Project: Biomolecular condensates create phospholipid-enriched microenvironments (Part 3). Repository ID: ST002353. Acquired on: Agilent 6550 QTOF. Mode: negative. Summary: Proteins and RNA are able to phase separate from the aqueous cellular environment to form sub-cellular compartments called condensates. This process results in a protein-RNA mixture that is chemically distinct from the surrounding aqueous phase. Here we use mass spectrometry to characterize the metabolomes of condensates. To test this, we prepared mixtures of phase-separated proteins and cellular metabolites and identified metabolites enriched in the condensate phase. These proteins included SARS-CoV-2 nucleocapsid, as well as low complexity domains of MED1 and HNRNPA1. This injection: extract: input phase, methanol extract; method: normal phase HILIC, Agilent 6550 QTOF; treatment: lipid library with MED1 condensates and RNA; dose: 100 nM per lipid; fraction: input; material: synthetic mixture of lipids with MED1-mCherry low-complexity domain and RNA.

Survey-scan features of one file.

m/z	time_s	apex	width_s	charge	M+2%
190.016	175	5.7e4	71	-	-
248.974	176	1.2e6	220	-	-
402.083	177	2.5e6	16	1	6
109.992	178	3.2e5	17	-	-
1033.988	179	4.6e5	48	-	-
414.080	179	4.8e4	21	-	-
213.008	182	3.0e5	18	1	-
639.085	183	9.8e4	10	1	-
346.995	183	7.9e4	9	-	-
271.011	183	5.0e4	12	-	-
68.996	185	6.9e4	415	-	-
144.995	188	8.2e4	38	-	-
105.019	189	7.1e4	15	-	-
112.986	190	3.4e5	418	-	-
162.983	190	5.3e4	219	-	-
391.009	191	4.4e5	304	1	8
182.997	200	1.1e5	11	-	-
1034.991	200	1.0e5	74	-	-
292.155	201	2.1e5	12	-	-
194.992	202	5.8e4	41	-	-
61.988	202	4.9e4	181	-	-
215.059	204	4.2e4	9	-	-
289.279	211	5.5e4	20	-	-
94.991	217	4.0e5	15	-	-
125.002	227	1.5e6	13	1	-
289.277	234	5.3e4	8	-	-
292.156	235	2.2e5	27	-	-
152.987	239	5.4e5	37	-	-
112.938	243	2.8e5	26	-	-
405.027	243	6.0e4	27	-	-
247.094	269	9.1e4	318	-	-
291.086	276	2.3e7	322	1	3
273.073	277	7.8e4	318	-	-
289.280	277	5.8e4	17	-	-
194.049	280	6.3e4	19	-	-
116.929	282	1.1e5	135	-	-
294.091	286	6.6e4	318	-	-
289.277	289	5.6e4	10	-	-
123.044	294	1.6e5	177	-	-
145.540	295	1.1e5	173	-	-
145.039	298	9.8e5	164	-	-
289.282	320	4.6e4	8	-	-
152.987	333	6.1e5	22	1	-
445.076	333	5.9e4	21	-	-
112.938	350	1.4e5	75	-	-
289.277	350	4.8e4	23	-	-
405.027	351	4.4e4	70	-	-
138.984	363	5.6e4	116	-	-
241.109	384	5.2e4	265	-	-
292.156	389	2.0e5	6	-	-
144.995	401	5.5e4	233	-	-
605.156	404	3.0e5	296	-	-
292.156	404	2.0e5	6	-	-
289.277	409	4.9e4	9	-	-
606.158	413	7.2e4	295	-	-
292.156	418	2.1e5	11	-	-
335.048	429	1.2e6	16	1	2
315.041	429	3.6e5	66	1	-
161.021	430	2.7e5	18	-	-
289.277	442	4.5e4	10	-	-
147.030	443	5.2e4	12	-	-
289.272	445	4.3e4	8	-	-
171.067	451	3.6e5	14	1	-
127.076	451	4.2e4	12	-	-
551.066	457	4.5e4	12	-	-
351.050	460	2.2e5	120	-	-
187.063	460	6.5e4	15	-	-
919.227	460	6.4e4	63	1	-
161.045	462	4.1e4	8	-	-
369.060	465	1.7e5	121	1	-
333.039	467	6.0e4	134	-	-
187.097	471	4.5e4	10	-	-
192.088	472	8.3e4	9	-	-
216.985	475	5.5e4	12	-	-
117.020	477	1.3e5	9	-	-
373.010	478	5.4e4	17	-	-
389.005	480	2.6e5	13	1	-
313.065	482	1.9e5	74	1	-
160.026	483	7.1e5	13	-	-
174.041	483	5.2e5	11	1	-
127.077	483	5.1e4	21	-	-
116.035	483	4.9e4	14	-	-
171.067	484	4.4e5	34	1	-
269.248	491	5.0e4	284	-	-
89.024	491	4.6e4	16	-	-
133.015	492	7.4e6	14	1	1
115.004	492	2.9e5	14	1	-
308.993	492	6.3e4	10	1	-
314.966	494	5.3e4	15	1	-
264.967	495	4.5e4	11	-	-
236.988	496	1.7e5	18	-	-
255.233	497	2.3e5	291	-	-
235.992	497	4.3e4	18	-	-
88.988	500	2.4e5	11	-	-
272.089	500	2.1e5	11	-	-
147.030	500	5.8e4	8	-	-
288.950	500	4.7e4	10	-	-
319.114	501	2.7e5	10	1	-
176.057	501	9.4e4	9	-	-
370.868	501	4.4e4	11	-	-
